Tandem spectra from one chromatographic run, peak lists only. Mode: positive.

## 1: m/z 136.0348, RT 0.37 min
76.9330=40
91.0541=473
97.0074=129
99.0030=147
113.0189=370
118.0646=33
119.0350=40
119.0488=243
122.0191=999
136.0345=365

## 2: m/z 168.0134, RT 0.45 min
68.0631=45
87.0613=48
116.9661=111
121.9219=54
126.9724=58
130.9816=544
144.9973=999

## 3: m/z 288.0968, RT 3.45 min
62.9821=260
90.9766=156
113.8846=62
157.1799=69
198.1279=98
205.1272=64
237.7587=73
288.0971=999

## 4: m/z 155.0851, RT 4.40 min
72.9373=629
90.9475=289
95.0490=214
108.9579=73
113.9635=999
127.0751=38
131.9740=450
155.0852=270

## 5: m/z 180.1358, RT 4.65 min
56.9652=999
97.9913=327
107.0807=48
113.9633=93
116.0015=355
116.9711=55
120.0389=57
131.9747=59
134.0130=103
155.9746=83

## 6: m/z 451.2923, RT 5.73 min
95.0857=37
98.0961=40
126.0314=219
280.2627=166
326.2687=999
327.2738=31

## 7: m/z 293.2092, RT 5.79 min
68.9039=50
151.1116=255
239.1411=75
275.1985=105
293.2089=999

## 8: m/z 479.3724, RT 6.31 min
55.9040=66
86.0963=85
87.0997=61
103.8537=71
104.8527=61
126.0310=253
164.0702=65
184.0735=75
280.1364=73
308.2946=157
354.2989=999
389.1769=70

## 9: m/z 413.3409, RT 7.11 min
55.0546=101
57.0703=107
69.0702=269
81.0699=238
83.0855=320
93.0700=105
95.0854=239
97.1008=113
107.0854=327
109.1008=156
121.1009=110
133.1009=122
135.1165=116
149.1326=125
173.0962=108
189.0907=110
395.3323=136
413.3459=999

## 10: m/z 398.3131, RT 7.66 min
95.0855=325
104.1342=288
119.0847=311
159.1166=284
193.8960=349
285.1841=514
363.3050=536
381.3166=956
398.3112=999

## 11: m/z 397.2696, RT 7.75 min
57.0703=97
62.9820=138
81.0699=65
95.0854=120
107.0858=75
109.1009=80
119.0852=64
145.1011=99
173.0960=89
187.1121=76
191.1057=80
221.1915=65
252.3092=64
285.9769=61
361.2889=73
369.3158=138
379.3000=190
397.2673=999

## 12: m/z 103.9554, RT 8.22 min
58.0655=163
60.0811=999
62.9293=921

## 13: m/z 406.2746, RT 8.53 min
132.0993=50
360.3230=122
393.9396=52
406.2704=999

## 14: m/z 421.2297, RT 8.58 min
80.9479=53
90.9766=101
163.0803=55
353.2419=999
394.4374=64
395.4496=55

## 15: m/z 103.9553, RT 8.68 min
58.0655=162
60.0811=929
62.9293=999

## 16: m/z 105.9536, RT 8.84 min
53.8811=40
56.3576=43
63.1833=41
64.9275=999
65.0264=114
66.0342=46
75.2381=40
83.8138=45

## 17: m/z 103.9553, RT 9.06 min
58.0654=98
60.0811=374
62.9294=999

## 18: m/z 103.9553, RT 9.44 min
60.0810=184
61.9830=83
62.9293=999

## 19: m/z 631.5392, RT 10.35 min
70.0653=207
115.0864=999
275.0886=56
377.3163=243

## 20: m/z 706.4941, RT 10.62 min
57.0703=315
182.0465=61
323.9859=56
327.0780=223
365.0081=78
383.1390=460
439.2036=653
495.2645=999
551.3289=465
607.3906=291
622.6388=74
663.4508=147

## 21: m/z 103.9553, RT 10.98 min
62.9294=999

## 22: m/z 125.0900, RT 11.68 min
84.0444=35
93.9706=41
125.0904=999

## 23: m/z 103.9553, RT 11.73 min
62.9294=999

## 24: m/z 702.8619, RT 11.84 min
90.9765=491
91.8691=30
124.9379=30
158.9639=614
226.9512=999
294.9392=52
362.9257=117

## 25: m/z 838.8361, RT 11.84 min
72.9546=47
81.9846=66
90.9765=409
158.9639=652
226.9510=999
294.9388=55
362.9252=291
430.9117=101

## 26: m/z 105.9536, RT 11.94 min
60.9868=74
64.9275=908
78.9970=165
97.0074=999
99.0031=95

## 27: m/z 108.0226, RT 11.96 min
67.9351=263
68.9429=38
85.0068=999
86.0062=115
94.0120=112

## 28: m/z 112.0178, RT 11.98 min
70.9420=999
71.9404=61
88.0042=104
88.9523=486
89.0019=797
97.0094=44
98.0072=419
106.9628=101

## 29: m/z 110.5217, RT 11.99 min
72.9373=56
77.9988=153
87.0040=999
88.0041=221
90.9476=36
96.0091=57
97.0094=84

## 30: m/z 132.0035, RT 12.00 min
62.9294=320
72.9373=915
73.0286=53
88.0042=999
89.0019=406
90.9031=482
90.9476=413
97.0094=535
98.0071=245
99.0031=290
108.9137=55
108.9581=106
113.9636=518
115.9639=206
116.9719=55
117.9593=74
121.9660=267
122.0191=577

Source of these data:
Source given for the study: environmental samples
Acquired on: Q Exactive
Method: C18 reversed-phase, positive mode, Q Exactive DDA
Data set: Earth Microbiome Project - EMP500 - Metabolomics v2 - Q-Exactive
